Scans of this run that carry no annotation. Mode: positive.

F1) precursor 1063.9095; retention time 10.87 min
abundant (above 40% of base peak): 827.8246, 1063.8972
less abundant (10-40%): 826.8145, 869.8672
low abundance (below 10%): 237.0830, 237.1030, 238.0885, 753.7384, 797.7707, 825.7967, 825.8256, 853.8385, 867.8578, 868.8583, 869.7633, 869.9350, 883.7629, 884.7666, 933.7670, 933.8134, 1003.5882, 1043.7076

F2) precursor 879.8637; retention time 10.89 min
abundant (above 40% of base peak): 577.5154, 578.5193, 579.5313, 580.5359, 606.5506
less abundant (10-40%): 605.5474, 608.5665
low abundance (below 10%): 550.4865, 551.4984, 552.5027, 607.5607, 634.5813, 780.7521, 806.7722, 853.8414, 862.7886

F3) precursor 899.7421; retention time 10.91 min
abundant (above 40% of base peak): 899.7326
low abundance (below 10%): 195.0389, 237.0844, 579.5344, 602.5023, 602.5247, 770.7535, 823.4785, 836.5243, 843.8211, 843.8434, 871.7279, 883.7584, 883.7930, 883.8748, 896.5558

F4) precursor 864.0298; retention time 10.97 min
abundant (above 40% of base peak): 752.7283, 825.8073
less abundant (10-40%): 564.5445, 578.5206, 589.5435, 590.5535
low abundance (below 10%): 563.5374, 577.5227, 590.5218, 592.5701, 604.5632, 686.6605, 686.7086, 696.6671, 846.7921

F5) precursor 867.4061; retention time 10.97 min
abundant (above 40% of base peak): 579.5297
less abundant (10-40%): 580.5362
low abundance (below 10%): 253.2525, 577.6746

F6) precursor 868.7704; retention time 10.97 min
abundant (above 40% of base peak): 579.5323, 580.5349, 581.5378
low abundance (below 10%): 253.2518, 254.2555, 578.6770, 866.0238

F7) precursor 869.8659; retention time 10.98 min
abundant (above 40% of base peak): 580.5355, 581.5388, 582.5420
less abundant (10-40%): 579.5319
low abundance (below 10%): 867.0323

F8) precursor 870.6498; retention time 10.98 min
abundant (above 40% of base peak): 580.5346, 581.5362, 582.5423
less abundant (10-40%): 579.5357, 583.5435
low abundance (below 10%): 255.2584, 585.3105, 796.7859, 797.8000, 870.6608

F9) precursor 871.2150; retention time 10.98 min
abundant (above 40% of base peak): 581.5374, 582.5413, 583.5447
less abundant (10-40%): 580.5345
low abundance (below 10%): 579.5292, 601.5108, 796.7729, 797.7816, 868.0167, 868.0605

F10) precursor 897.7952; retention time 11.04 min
abundant (above 40% of base peak): 897.7823
low abundance (below 10%): 815.7290, 824.8174, 894.8996

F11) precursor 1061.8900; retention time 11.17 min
abundant (above 40% of base peak): 825.8116
less abundant (10-40%): 867.8546, 1061.8828
low abundance (below 10%): 195.0360, 237.0818, 752.7296

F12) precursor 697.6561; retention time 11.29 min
abundant (above 40% of base peak): 59.0627, 697.6534
less abundant (10-40%): 582.5552, 599.5045
low abundance (below 10%): 503.4239, 577.4997, 577.5116, 580.5358, 582.5417, 637.1884, 637.2739, 680.4661

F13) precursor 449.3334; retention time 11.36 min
abundant (above 40% of base peak): 59.0629, 196.0373, 238.9999, 449.3348
less abundant (10-40%): 128.9541, 173.0788, 195.0351, 197.0443, 272.9754, 278.9868, 284.9445, 284.9687, 307.0387, 320.9958, 346.9261, 388.9582, 388.9887, 389.0122, 389.1040, 389.1514, 389.2043, 405.0219

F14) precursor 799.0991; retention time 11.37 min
abundant (above 40% of base peak): 217.0176, 411.0443
less abundant (10-40%): 605.0707, 799.0979
low abundance (below 10%): 393.0305, 587.0580, 725.6879, 738.9229

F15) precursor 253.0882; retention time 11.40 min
abundant (above 40% of base peak): 59.0634, 116.9686, 195.0360
less abundant (10-40%): 253.0895
low abundance (below 10%): 88.9376, 114.9522, 134.9793, 152.9895

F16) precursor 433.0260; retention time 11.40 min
abundant (above 40% of base peak): 238.9998, 433.0200
less abundant (10-40%): 186.9954, 217.0164, 269.0008
low abundance (below 10%): 98.9907, 104.9918, 105.0296, 128.9586, 195.0358, 197.0393, 221.0018, 221.0129, 238.0845, 239.0913, 257.0147, 263.0650, 303.0074, 344.9915, 345.0571, 354.8864, 372.9491

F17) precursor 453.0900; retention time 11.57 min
abundant (above 40% of base peak): 259.0662
less abundant (10-40%): 217.0198, 453.0911
low abundance (below 10%): 62.9868, 156.9591, 286.9659, 304.9833, 370.9362, 392.9501, 392.9820

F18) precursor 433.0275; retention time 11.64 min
abundant (above 40% of base peak): 238.9994, 433.0229
less abundant (10-40%): 186.9954, 217.0179, 268.9974
low abundance (below 10%): 104.9926, 116.9691, 195.0355, 197.0396, 221.0082, 238.0844, 239.0900, 263.0539, 303.0111, 314.9873, 345.0542, 351.0063, 372.9654

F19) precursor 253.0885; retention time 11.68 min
abundant (above 40% of base peak): 59.0635, 116.9685, 195.0361
less abundant (10-40%): 253.0890
low abundance (below 10%): 88.9378, 114.9527, 134.9787, 152.9893

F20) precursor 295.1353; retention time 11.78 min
abundant (above 40% of base peak): 116.9681, 195.0357, 237.0828
low abundance (below 10%): 59.0630, 114.9527, 134.9791, 152.9888, 295.1364

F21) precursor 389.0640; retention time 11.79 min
abundant (above 40% of base peak): 195.0357
less abundant (10-40%): 116.9682, 371.0553
low abundance (below 10%): 134.9785, 152.9890, 263.0152, 302.9718, 329.0051, 345.0211, 389.0651

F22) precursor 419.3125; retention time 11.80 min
abundant (above 40% of base peak): 149.0219, 195.0366, 314.9874, 340.9449, 419.3082
less abundant (10-40%): 71.0886, 116.9679, 186.9955, 217.0160, 237.0762, 238.9994, 268.9061, 269.0101, 293.1746, 316.9619, 332.9825, 337.1301, 356.9825, 358.9478, 359.0034
low abundance (below 10%): 104.9953, 402.2128

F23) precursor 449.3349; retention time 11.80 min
abundant (above 40% of base peak): 59.0629, 449.3322
less abundant (10-40%): 195.0321, 197.0393, 238.9978, 244.8930, 254.0979, 255.0090, 278.9937, 284.9623, 318.9846, 320.9974, 332.9607, 345.0273, 361.0270, 362.9254, 367.1075, 388.9185, 431.1111
low abundance (below 10%): 196.0431, 284.9869, 389.0408

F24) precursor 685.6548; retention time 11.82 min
abundant (above 40% of base peak): 685.6569
low abundance (below 10%): 123.1151, 195.0333, 342.0093, 429.0808, 430.0798, 430.0973, 547.3436, 625.2966, 649.1132, 649.1393

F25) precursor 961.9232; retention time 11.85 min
abundant (above 40% of base peak): 961.9259
low abundance (below 10%): 59.0638, 619.5843, 619.6092, 659.5898, 692.5309, 902.0084, 926.7838, 926.8117, 944.7836

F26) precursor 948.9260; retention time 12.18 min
abundant (above 40% of base peak): 619.5992, 621.6119, 948.9299
less abundant (10-40%): 661.6112, 931.9029
low abundance (below 10%): 591.5695, 593.5889, 633.5741, 647.6288, 675.6638, 689.6395

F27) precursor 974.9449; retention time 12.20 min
abundant (above 40% of base peak): 647.6296, 974.9409
less abundant (10-40%): 619.5971, 659.5934, 957.9175
low abundance (below 10%): 591.5695, 617.5869, 645.6171, 673.6437, 687.6249

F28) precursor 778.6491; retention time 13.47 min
abundant (above 40% of base peak): 743.6181, 778.6561
less abundant (10-40%): 221.0474, 473.3296, 491.3394, 761.6299
low abundance (below 10%): 193.0146, 209.0085, 225.0017, 237.0417, 239.0583, 253.0368, 271.0433, 461.2951, 477.2958, 479.2956, 489.3248, 507.3356, 637.5353, 725.6063, 731.5869, 760.6511

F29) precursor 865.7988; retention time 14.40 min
abundant (above 40% of base peak): 805.5898, 865.7950
low abundance (below 10%): 59.0631, 783.5785, 787.5845, 807.5706

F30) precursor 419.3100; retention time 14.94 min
abundant (above 40% of base peak): 149.0233, 195.0364, 314.9854, 419.3153
less abundant (10-40%): 59.0629, 71.0872, 127.1486, 128.9538, 217.0183, 238.9984, 254.9785, 268.9942, 275.1613, 293.1795, 298.9528, 332.9653, 332.9875, 336.9972, 338.9722, 358.9519, 359.0166, 402.3451

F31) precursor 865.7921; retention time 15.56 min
abundant (above 40% of base peak): 805.5914, 865.7958
less abundant (10-40%): 59.0624, 787.5982
low abundance (below 10%): 238.9983, 536.0715, 613.9892, 647.1186, 657.7439, 674.6860, 679.5668, 680.5431, 721.8142, 744.4415, 783.5531, 787.5726, 805.4238, 805.8180, 807.5614, 848.5486

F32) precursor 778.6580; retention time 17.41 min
abundant (above 40% of base peak): 743.6188, 778.6569
less abundant (10-40%): 221.0463, 473.3284, 491.3395, 761.6294
low abundance (below 10%): 193.0166, 209.0111, 225.0112, 237.0420, 239.0583, 253.0381, 255.0525, 479.3004, 489.3258, 507.3227, 725.5965, 731.5623, 731.5776, 731.6021, 760.6366

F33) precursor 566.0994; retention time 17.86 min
abundant (above 40% of base peak): 371.0539, 372.0576
less abundant (10-40%): 195.0357, 196.0397, 329.0077, 330.0113
low abundance (below 10%): 116.9686, 252.9614, 268.9498, 269.9549, 295.0000, 295.9978, 310.9980, 311.9981, 353.0423, 354.0430

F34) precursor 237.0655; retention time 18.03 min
abundant (above 40% of base peak): 116.9684, 195.0357
less abundant (10-40%): 98.9760
low abundance (below 10%): 88.9376, 92.9327, 114.9527, 134.9792, 152.9885, 158.9963, 159.0329, 177.0068, 219.0547

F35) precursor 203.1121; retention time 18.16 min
abundant (above 40% of base peak): 82.9992, 101.0090, 143.0552
less abundant (10-40%): 119.0197, 143.0186, 161.0657, 203.1117
low abundance (below 10%): 81.0726, 83.9986, 98.9766, 101.9649, 102.0109, 111.0040, 124.9849, 128.9548, 143.0349, 161.0288, 161.0971, 161.9683, 173.1055, 185.0429, 186.1176

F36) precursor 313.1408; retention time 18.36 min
abundant (above 40% of base peak): 91.0557, 149.0229
less abundant (10-40%): 118.0867, 119.0905, 205.0845, 313.1435
low abundance (below 10%): 59.0636, 65.0414, 121.0300, 239.0653, 252.8987, 252.9952, 294.9170, 296.1896

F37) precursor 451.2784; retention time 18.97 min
abundant (above 40% of base peak): 390.9648
less abundant (10-40%): 59.0658, 116.9658, 148.8862, 180.9297, 214.9514, 232.9819, 242.9733, 256.9715, 268.9677, 284.8872, 304.8619, 304.9450, 330.9889, 344.8721, 344.9428, 346.9444, 347.0193, 348.9214, 388.9517, 406.9057, 451.2786

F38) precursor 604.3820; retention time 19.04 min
abundant (above 40% of base peak): 604.3801
less abundant (10-40%): 177.1269, 207.1011, 263.1635, 475.2300
low abundance (below 10%): 87.0454, 121.0645, 161.0958, 163.0750, 219.1378, 313.1618, 531.2923, 587.3525, 602.4616

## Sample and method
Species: Mus musculus
Run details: health: diabetic; method: positive ion mode; genotype: db/db diabetic; material: Retina
Data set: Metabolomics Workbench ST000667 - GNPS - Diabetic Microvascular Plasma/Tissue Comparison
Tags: Metabolomics Workbench, ST000667, MS analysis
Accession: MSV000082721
